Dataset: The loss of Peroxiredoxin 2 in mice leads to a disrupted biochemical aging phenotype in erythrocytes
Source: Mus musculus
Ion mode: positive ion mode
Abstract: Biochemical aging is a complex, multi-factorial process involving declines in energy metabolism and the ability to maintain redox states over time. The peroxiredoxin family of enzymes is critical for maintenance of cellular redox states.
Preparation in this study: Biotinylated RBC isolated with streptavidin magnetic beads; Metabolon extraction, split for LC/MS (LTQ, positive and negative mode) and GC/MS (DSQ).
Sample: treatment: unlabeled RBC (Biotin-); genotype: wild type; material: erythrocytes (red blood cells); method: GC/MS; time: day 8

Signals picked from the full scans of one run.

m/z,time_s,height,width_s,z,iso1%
76.1,473,7.8e4,4,-,-
188.3,473,6.8e4,2,-,-
171.1,473,6.7e4,1,-,-
267.1,473,6.3e4,1,-,-
143.1,473,8.9e4,2,-,-
179.1,474,1.2e5,1,-,-
206.2,476,8.4e4,1,-,-
76.4,477,1.1e5,1,-,-
280.8,478,7.2e4,2,-,-
206.6,478,1.0e5,2,-,-
72.3,479,1.1e5,2,-,-
69.1,479,7.0e4,4,-,-
73.9,479,6.9e4,3,-,-
132.9,479,7.4e4,1,-,-
146.8,480,2.4e5,2,-,-
115.1,481,6.8e4,1,-,-
146.8,482,2.3e5,1,-,-
69.1,482,7.6e4,2,-,-
208.9,482,6.7e4,1,-,-
281.2,483,8.0e4,3,-,-
191.0,483,1.1e5,4,-,-
130.8,484,6.1e4,1,-,-
221.1,484,5.9e4,1,-,-
132.2,484,9.2e4,1,-,-
194.3,484,2.4e5,2,-,-
180.1,484,1.7e5,1,1,13
208.1,484,1.5e5,4,-,-
71.9,484,1.3e5,2,-,-
76.1,484,1.3e5,2,-,-
298.3,484,1.0e5,1,-,-
104.1,484,9.9e4,1,-,-
103.0,484,9.6e4,1,-,-
179.1,484,9.4e4,1,-,-
178.0,484,8.6e4,1,-,-
145.6,484,8.5e4,1,-,-
59.1,484,8.4e4,1,-,-
91.1,484,8.2e4,1,-,-
160.2,484,8.2e4,1,-,-
71.2,484,7.9e4,1,-,-
122.2,484,7.3e4,1,-,-
272.1,484,7.1e4,1,-,-
58.2,484,6.3e4,1,-,-
166.1,484,5.9e4,1,-,-
193.0,484,1.3e5,1,-,-
135.2,484,7.8e4,1,-,-
205.3,486,1.1e5,3,-,-
205.9,486,7.8e4,2,-,-
117.1,487,2.9e5,1,1,8
76.2,487,1.2e5,1,-,-
116.1,487,9.9e4,2,-,-
307.1,487,8.8e4,1,-,-
142.0,487,8.1e4,2,-,-
245.2,487,7.8e4,1,-,-
69.1,487,6.7e4,6,-,-
216.2,487,2.7e5,1,-,-
133.0,487,2.7e5,1,-,-
306.3,487,2.4e5,1,-,-
59.1,487,2.3e5,1,-,-
146.2,487,2.2e5,2,-,-
292.2,487,2.0e5,1,1,18
217.2,487,1.9e5,1,-,-
229.6,487,1.8e5,1,-,-
189.2,487,1.7e5,1,-,-
70.1,487,1.6e5,1,-,-
130.2,487,1.5e5,2,-,-
220.3,487,1.4e5,1,-,-
132.0,487,1.4e5,2,-,-
103.0,487,1.3e5,1,-,-
129.5,487,1.2e5,1,-,-
215.5,487,1.2e5,1,-,-
115.0,487,1.2e5,1,-,-
71.0,487,1.1e5,2,-,-
190.2,487,1.1e5,2,-,-
174.1,487,8.6e4,2,-,-
134.0,487,8.4e4,2,-,-
221.2,487,7.7e4,2,-,-
98.9,487,7.5e4,1,-,-
206.3,487,1.2e5,6,-,-
119.1,487,8.7e4,2,-,-
55.2,487,8.5e4,2,-,-
98.2,487,7.8e4,1,-,-
172.1,487,7.5e4,2,-,-
143.2,487,6.2e4,2,-,-
128.1,488,2.3e5,1,-,-
99.4,488,9.7e4,2,-,-
61.0,488,9.2e4,1,-,-
96.1,488,8.9e4,7,-,-
145.5,489,9.5e4,3,-,-
85.9,489,8.8e4,3,-,-
65.9,489,9.9e4,2,-,-
86.2,489,6.7e4,2,-,-
58.1,489,2.1e5,1,-,-
154.2,489,2.0e5,2,-,-
59.1,489,1.7e5,1,-,-
149.1,489,9.0e4,2,-,-
228.1,489,8.4e4,2,-,-
121.8,489,6.1e4,2,-,-
121.1,489,6.1e4,2,-,-
140.3,489,9.0e4,3,-,-
228.6,490,6.3e4,1,-,-
146.7,491,1.2e5,1,-,-
133.0,491,1.0e5,1,-,-
206.0,491,8.1e4,1,-,-
216.2,492,1.2e5,1,-,-
205.5,493,6.0e4,3,-,-
314.1,493,1.6e5,1,-,-
315.1,493,8.6e4,1,1,25
171.3,493,6.7e4,1,-,-
281.1,493,1.1e5,2,-,-
84.1,494,9.2e4,1,-,-
72.7,494,2.4e5,3,-,-
206.4,494,1.0e5,2,-,-
447.3,494,6.7e4,1,-,-
206.5,495,1.2e5,2,-,-
220.6,497,9.3e4,1,-,-
221.2,497,1.3e5,2,-,-
222.3,497,7.9e4,2,1,23
76.0,497,6.4e4,3,-,-
263.2,498,1.6e5,1,-,-
146.4,498,7.7e4,4,-,-
96.0,498,7.2e4,5,-,-
206.3,498,9.2e4,2,-,-
206.0,499,9.2e4,1,-,-
68.9,499,6.0e4,1,-,-
59.1,499,5.9e4,3,-,-
72.4,500,1.3e5,2,-,-
281.1,501,1.2e5,1,-,-
208.1,502,1.4e5,3,-,-
76.1,502,7.0e4,2,-,-
220.2,503,1.4e5,1,1,26
146.6,503,1.2e5,2,-,-
143.2,503,1.0e5,2,-,-
329.0,503,8.5e4,2,1,31
72.2,503,1.4e5,1,-,-
100.1,503,1.2e5,2,-,-
191.1,503,8.5e4,5,-,-
292.3,503,7.2e4,1,-,-
314.4,503,6.4e4,1,-,-
114.2,503,1.1e5,2,-,-
171.2,503,7.5e4,1,-,-
205.2,503,6.4e4,2,-,-
206.6,506,1.5e5,2,-,-
146.3,507,6.2e4,4,-,-
74.8,507,1.6e5,3,-,-
260.3,509,1.1e5,1,-,-
281.2,509,6.3e4,3,-,-
154.3,509,7.7e4,1,-,-
129.0,510,1.4e5,1,-,-
214.3,510,1.4e5,1,-,-
206.0,510,9.9e4,3,-,-
247.2,510,9.4e4,1,-,-
299.2,511,1.9e5,2,-,-
115.1,511,1.0e5,2,-,-
116.2,511,8.2e4,2,-,-
149.2,511,6.6e4,2,-,-
133.0,511,1.2e5,1,-,-
74.3,511,1.0e5,2,-,-
300.2,511,7.5e4,1,-,-
148.2,512,7.0e4,4,-,-
70.1,512,6.6e4,2,-,-
96.1,512,6.4e4,3,-,-
69.0,513,6.0e4,3,-,-
209.2,514,1.0e5,2,-,-
58.1,514,1.5e5,1,-,-
84.2,515,1.1e5,2,-,-
142.2,515,6.0e4,1,-,-
74.8,515,9.7e4,2,-,-
74.1,515,6.0e4,3,-,-
146.5,516,1.2e5,2,-,-
131.2,516,6.2e4,3,-,-
206.1,516,6.4e4,5,-,-
217.1,520,9.7e4,1,-,-
299.2,520,9.7e4,1,-,-
369.1,520,1.1e5,1,-,-
146.4,520,1.1e5,2,-,-
133.0,520,8.0e4,5,-,-
132.4,520,6.8e4,2,-,-
206.2,521,1.0e5,3,-,-
72.3,522,1.0e5,4,-,-
211.1,522,1.4e5,2,-,-
76.1,522,7.6e4,1,-,-
132.3,522,6.8e4,2,-,-
192.8,525,6.9e4,2,-,-
355.1,525,6.8e4,1,-,-
267.0,525,6.4e4,2,-,-
69.0,526,6.3e4,3,-,-
221.2,526,6.1e4,2,-,-
52.4,526,6.0e4,1,-,-
69.3,527,1.3e5,2,-,-
141.3,527,3.0e5,1,-,-
348.3,527,1.5e5,1,-,-
100.1,527,1.4e5,1,-,-
242.6,527,1.3e5,1,-,-
216.2,527,9.5e4,1,-,-
101.1,527,8.3e4,1,-,-
349.2,527,7.3e4,1,-,-
130.3,527,6.9e4,2,-,-
101.9,528,2.2e5,1,-,-
116.1,528,1.2e5,1,-,-
244.1,528,1.1e5,1,-,-
162.1,528,1.0e5,1,-,-
68.0,528,7.8e4,2,-,-
96.0,528,7.3e4,2,-,-
347.9,529,2.5e5,1,-,-
228.2,529,7.4e4,1,-,-
193.1,529,6.2e4,2,-,-
100.1,529,2.3e5,1,-,-
158.1,529,2.2e5,1,-,-
244.2,529,2.0e5,1,-,-
131.1,529,1.9e5,2,-,-
59.1,529,1.9e5,1,-,-
157.1,529,1.8e5,1,-,-
258.2,529,1.5e5,1,1,30
132.1,529,1.4e5,2,-,-
77.0,529,1.4e5,2,-,-
243.0,529,1.4e5,2,-,-
115.0,529,1.3e5,2,-,-
101.0,529,1.0e5,1,-,-
113.0,529,8.5e4,1,-,-
363.1,529,8.2e4,1,-,-
85.1,529,8.1e4,1,-,-
58.1,529,6.8e4,2,-,-
202.3,529,6.2e4,1,-,-
274.3,529,5.8e4,2,-,-
56.1,529,3.0e5,1,-,-
348.2,529,2.5e5,2,-,-
146.4,529,2.3e5,2,-,-
130.2,529,1.9e5,1,-,-
132.3,529,1.7e5,2,-,-
145.2,529,1.6e5,2,-,-
55.1,529,1.3e5,1,-,-
221.1,529,1.3e5,2,-,-
229.3,529,1.1e5,2,-,-
112.2,529,1.0e5,1,-,-
349.2,529,1.0e5,1,-,-
117.1,529,9.4e4,1,-,-
114.1,529,9.2e4,2,-,-
140.3,529,9.2e4,3,-,-
320.1,529,8.7e4,1,-,-
205.3,529,8.6e4,2,-,-
126.1,529,7.6e4,1,-,-
243.3,529,7.6e4,2,-,-
151.2,529,7.4e4,2,-,-
204.6,529,7.4e4,2,-,-
159.1,529,6.1e4,1,-,-
103.0,529,6.0e4,2,-,-
144.3,529,6.0e4,2,-,-
57.1,529,6.0e4,2,-,-
350.3,529,5.8e4,2,-,-
221.4,530,1.5e5,1,1,26
127.4,530,1.5e5,2,-,-
71.3,530,6.9e4,2,-,-
126.6,530,6.1e4,2,-,-
281.1,530,1.3e5,3,-,-
267.0,530,8.4e4,2,-,-
209.1,530,7.4e4,3,-,-
257.2,532,1.3e5,1,-,-
216.2,532,1.2e5,1,-,-
188.2,532,2.0e5,1,-,-
189.2,532,6.5e4,1,-,-
96.1,532,6.1e4,2,-,-
187.6,532,5.9e4,2,-,-
209.2,533,6.0e4,3,-,-
192.3,533,1.5e5,1,-,-
146.5,533,1.2e5,1,-,-
218.2,534,1.5e5,1,1,26
192.1,534,1.3e5,2,-,-
206.5,534,1.9e5,3,-,-
72.2,534,9.3e4,3,-,-
355.0,534,9.2e4,2,-,-
221.1,534,9.1e4,2,1,22
355.2,534,1.4e5,2,1,30
133.1,534,6.9e4,4,-,-
281.1,535,1.1e5,3,-,-
191.1,535,8.6e4,3,-,-
209.0,536,6.7e4,2,-,-
193.2,537,6.0e4,2,-,-
74.2,538,7.5e4,2,-,-
95.9,539,5.9e4,2,-,-
133.1,539,8.4e4,2,-,-
299.1,540,6.1e4,2,-,-
190.8,541,6.7e4,3,-,-
205.6,541,6.3e4,2,-,-
148.3,541,6.9e4,6,-,-
191.2,543,7.3e4,2,-,-
146.6,543,1.3e5,2,-,-
209.1,543,7.7e4,5,-,-
208.1,544,1.6e5,3,-,-
117.0,544,8.4e4,1,-,-
66.2,544,7.3e4,1,-,-
299.1,545,1.3e5,2,-,-
74.1,545,8.5e4,3,-,-
450.2,545,8.0e4,1,-,-
72.3,545,8.5e4,2,-,-
133.1,547,8.4e4,5,-,-
148.2,547,6.5e4,2,-,-
206.4,548,6.5e4,4,-,-
76.9,548,6.4e4,2,-,-
116.1,549,1.9e5,1,-,-
132.1,549,1.5e5,1,-,-
74.0,549,1.0e5,1,-,-
231.2,550,1.0e5,1,-,-
188.2,550,9.5e4,1,-,-
131.1,550,6.2e4,1,-,-
75.1,550,1.7e5,3,-,-
148.1,550,1.2e5,2,-,-
146.3,550,9.1e4,3,-,-
209.1,552,8.6e4,8,-,-
96.0,553,6.1e4,3,-,-
206.3,553,8.2e4,3,-,-
191.1,555,8.1e4,3,-,-
96.0,555,7.5e4,2,-,-
133.2,555,8.9e4,1,-,-
76.1,557,6.3e4,2,-,-
90.0,557,1.1e5,1,-,-
216.9,557,7.4e4,2,-,-
116.3,557,5.9e4,2,-,-
105.1,558,2.5e5,2,-,-
57.2,558,2.3e5,1,-,-
78.1,558,2.2e5,1,-,-
77.1,558,2.1e5,2,-,-
65.1,558,1.8e5,1,-,-
55.2,558,1.8e5,1,-,-
103.9,558,1.6e5,1,-,-
71.1,558,1.5e5,1,-,-
79.0,558,1.2e5,1,-,-
89.2,558,1.0e5,1,-,-
69.0,558,9.1e4,4,-,-
85.1,558,8.9e4,1,-,-
119.1,558,8.0e4,1,-,-
134.2,558,7.5e4,1,-,-
132.9,558,1.9e5,2,-,-
117.0,558,1.4e5,2,-,-
65.9,558,6.3e4,2,-,-
146.5,558,1.0e5,1,-,-
191.2,560,6.4e4,2,-,-
178.6,560,6.7e4,2,-,-
261.3,561,2.7e5,1,1,24
276.4,561,2.6e5,1,-,-
191.0,561,1.5e5,1,-,-
128.9,561,1.2e5,3,-,-
219.3,561,1.1e5,1,-,-
55.2,561,1.1e5,2,-,-
273.4,561,7.1e4,1,-,-
204.3,561,6.2e4,2,-,-
131.9,561,6.1e4,2,-,-
190.1,561,5.9e4,2,-,-
165.1,561,2.1e5,1,1,20
145.1,561,1.8e5,2,-,-
189.2,561,1.7e5,1,-,-
91.0,561,1.4e5,1,-,-
205.2,561,1.2e5,2,-,-
105.0,561,1.2e5,1,-,-
203.1,561,1.1e5,1,-,-
131.0,561,9.4e4,1,-,-
149.0,561,9.3e4,1,-,-
133.1,561,9.3e4,2,-,-
177.2,561,9.0e4,2,-,-
114.9,561,8.4e4,1,-,-
274.9,561,7.5e4,2,-,-
208.3,561,7.3e4,2,-,-
129.1,561,7.2e4,2,-,-
116.2,561,7.1e4,1,-,-
161.3,561,7.1e4,1,-,-
192.2,561,5.9e4,2,-,-
76.1,561,9.2e4,1,-,-
128.0,561,7.8e4,1,-,-
141.2,561,7.0e4,1,-,-
280.1,561,6.9e4,1,-,-
104.3,561,5.9e4,2,-,-
148.2,562,8.3e4,1,-,-
206.6,563,1.2e5,2,-,-
209.2,563,1.1e5,2,-,-
84.2,565,2.5e5,1,1,12
155.3,565,6.9e4,2,-,-
156.1,565,1.2e5,2,-,-
148.2,565,6.1e4,2,-,-
55.2,565,5.9e4,1,-,-
281.1,566,1.2e5,4,-,-
147.9,567,9.2e4,1,-,-
148.4,567,6.4e4,2,-,-
128.1,567,6.3e4,2,-,-
218.2,567,6.0e4,2,1,26
260.2,568,1.8e5,2,1,20
217.2,568,1.6e5,1,-,-
129.1,568,1.0e5,1,-,-
55.1,568,6.0e4,2,-,-
146.4,568,7.6e4,1,-,-
205.9,570,7.7e4,2,-,-
299.2,570,6.4e4,2,-,-
75.2,571,8.4e4,2,-,-
244.3,572,6.9e4,1,-,-
304.2,573,8.6e4,1,-,-
72.2,573,2.6e5,2,-,-
131.1,573,1.9e5,2,-,-
217.2,573,1.2e5,1,-,-
201.2,573,8.2e4,2,-,-
96.1,573,8.2e4,2,-,-
125.1,573,7.1e4,1,-,-
66.0,573,7.0e4,2,-,-
